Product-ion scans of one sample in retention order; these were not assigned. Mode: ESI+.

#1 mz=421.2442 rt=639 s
319.180	999
320.273	21
337.196	226
375.299	85
376.307	484

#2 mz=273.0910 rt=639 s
93.079	5
109.138	5
135.080	9
149.060	20
150.063	6
189.092	6
201.127	7
255.175	10
273.091	999

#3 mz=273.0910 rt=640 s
85.119	63
122.855	132
125.018	179
149.155	116
151.051	110
171.194	80
175.185	59
201.169	86
203.219	254
217.247	144
229.168	311
231.151	207
243.209	125
255.226	999

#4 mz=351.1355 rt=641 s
128.953	60
138.127	85
149.060	192
180.111	60
249.133	65
275.300	55
351.133	999

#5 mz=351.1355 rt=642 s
138.149	99
179.077	84
185.057	85
191.072	54
262.176	67
263.254	76
289.210	62
291.143	112
295.223	94
305.238	59
309.256	96
315.295	251
324.772	70
333.281	999

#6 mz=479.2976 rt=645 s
130.074	20
211.230	28
333.366	26
345.341	25
367.356	86
381.272	23
391.428	46
392.334	999
418.882	50
419.490	54
434.532	131
470.523	43

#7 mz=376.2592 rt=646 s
97.003	217
211.195	359
217.268	328
259.316	217
274.263	682
291.281	487
292.129	329
293.248	999
302.266	450
306.365	276
331.343	282
334.348	204
341.341	370
359.247	587

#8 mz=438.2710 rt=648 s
351.310	33
354.132	25
363.329	37
379.285	77
383.317	20
393.379	66
394.411	372
403.381	38
422.316	999
423.078	37

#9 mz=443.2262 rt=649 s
229.128	214
297.203	260
310.126	225
320.201	342
321.222	217
341.227	338
358.135	267
383.202	459
385.384	261
398.430	268
401.068	246
411.375	213
425.198	999
426.040	235

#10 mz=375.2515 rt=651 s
128.953	29
270.243	31
290.187	20
291.193	67
318.178	15
375.247	999

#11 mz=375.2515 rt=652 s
191.195	158
209.116	95
259.264	108
274.107	242
291.136	336
293.296	236
315.185	184
316.312	116
318.114	176
318.995	214
330.250	999
333.341	141
357.324	812
359.111	110

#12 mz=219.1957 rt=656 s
89.092	249
101.091	43
125.007	29
145.032	999
149.194	36
158.916	37
163.110	586
201.179	70

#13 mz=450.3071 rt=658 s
243.255	71
265.062	115
341.205	94
351.277	134
366.105	196
372.299	102
377.382	144
392.360	999
393.038	85
405.487	188
418.288	243
423.065	117
432.518	416
433.356	154

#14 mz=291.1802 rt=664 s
133.021	30
151.013	46
169.104	64
173.202	44
175.099	55
179.027	328
191.153	32
233.262	30
234.201	77
235.087	999
249.255	57
259.232	69
263.328	48
273.214	260

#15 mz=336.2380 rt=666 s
83.057	36
89.032	52
176.110	102
187.116	40
188.167	42
220.279	80
235.062	193
238.086	37
241.067	122
257.107	52
289.264	42
291.281	999
318.196	684
319.153	77

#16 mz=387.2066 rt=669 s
193.114	95
213.127	112
225.183	151
255.169	135
299.045	102
327.099	179
329.208	117
347.058	113
350.113	111
351.361	106
359.137	121
361.445	83
369.189	999
370.303	117

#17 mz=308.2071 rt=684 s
123.117	68
175.865	78
181.018	79
207.113	999
210.179	68
211.868	63
224.140	487

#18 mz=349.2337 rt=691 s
149.018	68
177.203	51
199.224	56
219.278	108
227.258	80
247.027	61
265.191	57
289.247	57
301.305	53
303.270	100
305.241	48
317.366	79
331.257	999
332.188	77

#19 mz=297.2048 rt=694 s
138.981	82
171.121	117
195.216	55
205.214	53
209.177	89
219.156	249
233.170	72
237.240	97
247.204	63
251.139	178
261.263	99
265.196	57
279.256	999
281.198	102

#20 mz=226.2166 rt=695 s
86.095	847
105.102	645
112.117	367
128.992	307
166.117	759
167.197	895
169.104	248
180.079	336
198.078	407
202.094	231
209.173	999
211.119	229

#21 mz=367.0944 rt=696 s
148.949	210
159.959	160
245.128	230
255.164	142
261.247	95
293.229	143
307.166	205
309.052	899
311.139	102
321.281	362
331.361	206
340.021	402
349.342	999
350.254	208

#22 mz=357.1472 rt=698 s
120.024	101
153.039	118
194.015	103
234.193	96
237.156	86
240.279	227
254.183	204
255.211	289
283.320	133
321.198	153
325.232	231
327.095	133
339.270	999
341.230	205

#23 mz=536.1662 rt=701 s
105.862	60
149.045	709
167.056	98
221.084	98
223.064	135
249.179	61
281.051	999
299.061	965
341.016	179
344.976	173
359.027	109
369.736	67
415.036	688
520.024	65

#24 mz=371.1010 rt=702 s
97.942	45
111.044	84
122.899	54
149.062	60
201.207	62
211.083	52
228.041	67
267.001	90
268.263	999
285.009	345
311.213	78
315.136	305
326.007	52
355.073	133

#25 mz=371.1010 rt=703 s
128.960	60
147.042	58
177.076	28
197.122	29
241.112	117
257.180	27
259.211	234
268.230	925
269.059	40
311.190	27
315.213	167
335.200	27
343.208	22
355.095	999

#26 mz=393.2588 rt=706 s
119.085	54
123.080	30
207.112	38
208.118	30
281.209	25
290.246	25
308.196	318
309.200	999
375.247	514
376.259	137
393.259	296

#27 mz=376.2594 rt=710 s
211.169	271
259.302	620
277.183	429
292.358	928
293.263	999
302.285	750
306.241	476
314.268	294
317.195	555
331.277	437
333.342	455
334.209	282
341.062	337
359.173	583

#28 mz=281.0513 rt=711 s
81.022	102
109.029	110
123.133	203
148.924	72
161.140	69
168.122	74
169.114	90
197.219	78
207.180	196
211.158	72
221.207	168
239.231	76
245.296	222
263.241	999

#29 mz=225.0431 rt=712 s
97.132	72
105.090	176
123.137	430
125.030	86
127.036	112
155.150	52
169.004	74
179.171	479
181.232	78
183.066	77
189.174	49
207.113	999
208.131	125
209.029	56

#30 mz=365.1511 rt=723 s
127.123	87
195.176	140
223.057	104
239.142	117
263.933	63
265.156	92
289.175	68
295.289	81
305.330	120
319.250	304
323.312	107
329.395	78
347.405	999
348.270	67

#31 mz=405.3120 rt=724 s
137.125	76
138.088	69
153.133	78
169.170	455
170.176	999
255.299	90
260.173	59
330.375	75
342.309	165
345.372	74
349.244	334
387.383	527
388.331	132
397.033	257

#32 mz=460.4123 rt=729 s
140.044	171
164.099	26
209.263	47
299.200	26
321.332	267
322.367	65
348.301	999
349.356	49
381.714	30
397.250	41
401.023	43
404.345	130
442.335	40
443.265	242

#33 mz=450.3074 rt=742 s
208.145	52
271.929	81
291.303	54
364.389	58
365.243	67
377.381	62
392.332	999
393.435	68
399.416	50
404.190	50
406.278	69
415.451	54
432.407	298
434.184	93

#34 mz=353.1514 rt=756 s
93.950	52
100.036	49
128.954	75
129.893	54
130.086	268
149.059	81
231.102	92
270.242	431
271.247	146
289.877	57
297.166	61
336.325	62
353.151	999

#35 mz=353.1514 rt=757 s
189.140	97
231.053	293
241.109	106
251.133	127
279.190	94
291.284	92
293.193	247
297.254	143
307.264	104
317.250	327
321.336	100
325.226	264
335.324	999
336.048	124

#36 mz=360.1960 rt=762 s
155.069	258
163.189	110
166.030	114
206.193	156
247.256	220
286.325	115
295.302	153
299.316	209
300.238	277
302.274	226
325.275	999
330.200	231
332.197	136
343.254	669

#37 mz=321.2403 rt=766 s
119.031	224
123.059	140
139.033	97
148.980	81
156.162	183
157.120	71
203.167	416
235.155	105
243.118	427
247.194	64
263.150	188
275.256	108
303.280	999
304.243	138

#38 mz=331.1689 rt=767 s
130.165	147
137.002	37
207.249	61
209.035	78
227.136	55
253.075	262
255.004	101
271.260	969
273.106	64
275.328	47
295.147	999
309.316	64
313.240	772
314.210	38

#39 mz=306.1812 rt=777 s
178.028	150
204.190	115
222.127	173
223.160	355
225.065	133
260.309	99
261.114	107
262.238	137
264.257	230
270.265	276
271.295	172
277.122	116
288.299	999
289.351	225

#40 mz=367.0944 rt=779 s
137.145	41
149.108	42
159.840	66
209.024	41
221.192	55
240.243	41
245.043	119
264.200	46
269.203	56
309.076	503
320.338	64
331.323	98
339.998	145
349.211	999

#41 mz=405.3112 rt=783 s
151.143	28
155.161	35
169.060	408
170.108	999
171.112	30
219.250	27
247.201	48
292.339	46
306.328	42
345.131	35
360.399	30
370.418	37
387.414	131

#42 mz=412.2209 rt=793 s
257.090	37
313.152	212
328.161	26
355.150	999
356.158	783
369.214	48
412.220	685

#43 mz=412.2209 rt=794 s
115.050	23
313.270	206
352.174	35
354.366	24
355.232	481
356.299	999
357.298	102
367.332	39
368.427	33
369.382	175
377.456	45
394.366	157
395.476	158
403.208	21

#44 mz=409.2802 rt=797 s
177.130	109
233.191	105
293.226	114
335.198	103
347.366	110
349.298	371
353.282	124
363.358	162
365.320	96
366.880	96
373.714	125
391.374	999
392.352	134
398.662	107

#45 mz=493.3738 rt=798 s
102.092	999
295.248	119
373.924	203
388.369	156
404.062	135
433.513	441
434.888	95
437.325	153
457.289	184
468.393	102
475.472	501
476.359	110
477.098	121
484.592	166

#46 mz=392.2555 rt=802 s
289.185	27
290.270	45
306.204	35
307.218	125
308.220	229
374.282	999

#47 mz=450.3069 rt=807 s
309.324	41
348.382	48
365.381	31
387.148	84
390.346	50
392.404	999
394.225	104
404.352	49
405.463	52
420.132	34
427.094	35
432.235	157
433.458	147
442.436	40

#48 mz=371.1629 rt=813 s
129.095	69
147.068	60
149.025	31
205.161	47
233.177	39
241.139	50
248.132	27
259.203	139
289.274	26
307.235	28
313.199	41
339.203	20
353.296	197
355.217	999

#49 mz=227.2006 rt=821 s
95.086	53
97.101	123
100.112	58
109.101	66
111.117	93
125.133	43
128.953	45
135.117	44
149.132	57
168.157	49
181.197	62
191.178	62
209.189	96
227.202	999

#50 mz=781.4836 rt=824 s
307.190	488
390.398	999
493.416	268
495.358	286
563.498	361
565.871	339
589.644	332
709.941	273
721.417	363
722.716	421
723.557	278
755.024	508
763.574	587
764.556	411

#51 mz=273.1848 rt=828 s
149.099	173
149.863	36
151.107	67
173.224	113
179.156	57
199.240	44
203.210	129
213.087	137
217.183	92
227.237	163
245.231	41
255.245	999
259.298	40
268.323	29

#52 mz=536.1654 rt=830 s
149.045	477
167.057	86
221.084	106
223.063	124
281.051	999
299.062	943
326.967	109
341.015	115
344.978	179
359.028	98
415.036	547
425.214	60
485.482	51
492.294	57

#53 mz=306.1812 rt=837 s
134.055	113
148.141	118
173.957	294
184.153	859
187.016	149
199.179	106
201.075	171
222.170	999
223.115	810
246.294	204
248.254	102
251.158	156
260.306	235
288.220	717

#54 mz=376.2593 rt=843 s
98.048	52
229.109	45
245.302	43
278.144	41
292.256	43
299.171	32
304.321	35
313.222	133
331.258	57
332.019	41
347.326	38
348.330	76
358.253	999
359.268	234

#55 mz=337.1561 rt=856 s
137.044	80
173.094	38
191.029	59
197.133	70
205.233	39
209.176	88
243.239	60
249.101	35
279.338	122
281.205	52
283.306	152
290.189	40
301.303	115
319.371	999

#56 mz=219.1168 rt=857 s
91.066	999
97.092	58
113.147	147
135.047	74
141.035	841
145.110	68
159.003	86
160.093	84
163.125	36
177.146	175
201.071	107

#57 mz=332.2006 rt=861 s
164.043	134
188.238	156
210.021	159
219.129	628
229.135	165
254.996	330
275.071	170
276.238	542
286.359	169
288.359	137
296.111	200
297.208	132
315.174	999
315.951	170

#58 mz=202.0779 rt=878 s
142.159	95
184.206	6
202.078	999

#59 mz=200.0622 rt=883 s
199.055	30
200.015	8
200.022	5
200.062	999
200.101	8
200.117	5
200.126	8
200.133	5
200.161	8
200.201	71
200.237	40

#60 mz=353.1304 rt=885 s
109.008	90
111.084	96
123.060	95
155.000	154
223.246	117
231.068	133
237.085	251
271.152	118
289.310	147
297.247	154
307.293	133
309.242	128
317.365	313
335.354	999

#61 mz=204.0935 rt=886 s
142.159	6
143.163	17
189.072	6
190.078	7
202.078	80
204.093	999

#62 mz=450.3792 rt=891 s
145.037	192
217.105	67
289.290	233
361.375	43
405.365	28
433.426	999

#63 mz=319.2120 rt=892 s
113.099	49
149.075	52
151.024	65
169.178	104
191.109	48
197.203	476
202.201	69
207.090	240
259.204	75
261.170	55
263.062	999
273.318	71
301.219	562
302.302	65

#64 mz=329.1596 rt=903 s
98.984	999
128.953	73
149.060	78
174.992	235
176.989	117
187.112	210
209.096	428
226.885	141
255.089	53
255.118	61
258.025	53
268.263	856
289.347	49
326.147	52

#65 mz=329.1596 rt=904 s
166.196	31
175.097	81
187.199	91
209.146	192
213.070	282
217.073	152
250.935	210
253.042	278
259.121	53
268.223	332
269.133	366
273.015	999
311.314	257
312.091	39

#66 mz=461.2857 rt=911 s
128.953	601
140.143	999
147.039	489
185.893	623
193.039	678
193.902	474
196.088	521
196.234	505
237.071	627
262.062	532
335.668	681
348.293	752
418.975	716

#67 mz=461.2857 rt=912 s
140.106	200
155.172	125
233.187	149
286.268	168
303.326	207
349.432	420
401.314	580
403.379	146
405.304	279
416.948	320
418.143	96
419.944	120
443.418	999
444.381	250

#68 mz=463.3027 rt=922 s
128.920	49
270.271	81
341.345	50
370.931	154
376.338	70
383.462	52
389.307	45
403.292	122
405.368	999
419.161	72
427.695	53
445.452	388
446.172	470
455.161	913

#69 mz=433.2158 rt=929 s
98.984	254
105.033	178
115.054	85
184.888	21
193.101	999
208.953	38
210.950	69
247.117	22
266.334	22
433.222	24

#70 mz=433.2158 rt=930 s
104.981	386
193.134	65
197.078	33
209.074	48
307.276	34
309.315	469
313.267	129
319.148	29
320.811	105
323.038	65
397.353	52
415.334	999
416.373	163
424.735	70

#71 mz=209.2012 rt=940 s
96.941	35
100.123	134
111.120	34
125.011	188
133.110	35
139.106	27
150.977	201
164.130	64
165.141	34
166.923	116
167.930	244
173.085	83
190.177	38
191.170	999

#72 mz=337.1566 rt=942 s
125.125	410
149.101	636
152.852	332
165.056	335
210.244	314
229.241	349
237.279	318
253.311	301
259.252	999
279.085	813
293.337	303
295.342	324
301.315	999
303.321	690

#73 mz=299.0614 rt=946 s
135.151	140
199.157	46
211.080	50
221.221	159
229.095	43
239.179	88
241.279	67
253.235	160
257.303	78
263.313	100
264.243	125
271.154	115
281.270	999
283.132	553

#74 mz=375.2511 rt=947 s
256.252	96
259.186	215
274.216	548
291.233	999
297.227	65
317.300	143
318.150	176
319.377	90
339.368	108
347.372	82
357.349	502
358.390	179
359.178	101
366.911	91

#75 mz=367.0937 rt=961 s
111.079	109
221.239	129
245.295	97
247.161	102
269.131	175
277.309	116
304.275	105
307.297	143
309.080	999
311.305	175
335.374	136
340.029	320
349.365	918
350.285	188

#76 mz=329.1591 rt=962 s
98.984	342
133.064	33
149.059	21
174.992	32
176.987	21
187.112	999
199.112	46
209.097	50
213.125	26
226.886	63
227.142	58
268.263	386
269.190	268
325.871	21

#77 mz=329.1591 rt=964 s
185.073	43
187.122	858
189.146	66
209.040	45
213.141	342
217.065	283
227.178	143
251.047	188
253.047	615
259.179	115
269.196	775
273.121	999
311.263	206
312.242	77

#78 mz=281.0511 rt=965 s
81.002	33
105.032	23
109.075	29
123.132	53
149.096	25
151.036	21
155.119	99
163.090	22
183.223	25
207.107	38
245.291	243
263.235	999

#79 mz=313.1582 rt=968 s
91.059	228
129.074	22
149.061	50
205.200	23
217.049	999
235.078	353
284.348	55
285.358	32
295.116	932

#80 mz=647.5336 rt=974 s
460.334	86
467.222	57
508.453	644
509.577	51
524.390	58
526.557	156
527.356	87
534.572	53
535.602	999
547.307	63
600.667	268
629.628	176
630.534	123
632.775	91

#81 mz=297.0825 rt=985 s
109.138	51
181.124	51
193.076	160
205.235	60
219.079	582
220.180	24
223.254	20
243.163	53
261.208	165
279.270	363
281.038	999

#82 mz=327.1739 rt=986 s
70.067	121
123.095	62
151.096	89
169.106	999
175.040	49
205.119	135
207.110	888
214.167	148
225.112	90
249.269	43
251.032	565
267.132	49
284.264	64
309.262	490

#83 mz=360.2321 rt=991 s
148.105	341
172.186	148
192.024	137
210.121	341
234.291	151
297.224	128
299.256	233
301.036	197
315.151	302
325.229	429
332.356	137
342.392	999
343.280	612
345.358	275

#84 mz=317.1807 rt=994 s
106.034	64
116.980	924
117.976	999
119.013	293
121.072	44
122.047	34
193.121	39
194.074	112
195.114	161
196.144	69
197.218	58
233.061	60
271.254	41
299.232	328

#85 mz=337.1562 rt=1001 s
125.102	74
151.073	76
195.131	113
213.106	81
221.142	70
235.191	63
251.173	109
261.264	98
273.292	60
277.332	331
279.190	58
281.319	157
292.132	82
319.341	999

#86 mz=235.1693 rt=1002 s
81.069	163
107.090	92
109.046	254
129.004	206
147.161	88
151.148	567
160.818	570
163.178	216
165.200	771
177.168	307
179.150	999
193.136	409
207.215	406

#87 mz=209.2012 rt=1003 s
56.901	32
123.097	131
124.062	58
126.982	37
149.077	234
163.176	34
166.197	53
167.192	57
168.011	192
177.170	40
180.102	37
191.210	999

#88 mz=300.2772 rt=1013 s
124.155	22
140.143	473
249.259	28
263.733	189
264.233	58
282.316	126
300.277	999

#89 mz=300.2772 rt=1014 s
140.187	827
141.014	156
149.185	127
156.042	75
180.123	188
202.145	169
212.177	102
222.795	103
244.168	180
254.275	113
259.209	201
265.277	295
283.233	999
283.978	145

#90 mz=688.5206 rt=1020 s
117.092	104
133.086	999
144.090	49
173.002	47
177.112	306
215.952	49
257.248	96
267.076	54
318.294	47
348.734	55
378.188	47
402.046	46
465.263	53
674.698	53

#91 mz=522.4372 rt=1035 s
145.073	157
217.128	51
289.170	290
361.351	87
433.530	59
437.221	20
504.417	120
505.544	999

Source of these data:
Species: Homo sapiens
MS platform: LTQ Orbitrap Velos
Run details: time: 12 h; treatment: mock infection (no virus); material: primary lung fibroblasts; method: lipidomics LC-MS/MS, positive mode, HSS T3, LTQ Orbitrap Velos
Project: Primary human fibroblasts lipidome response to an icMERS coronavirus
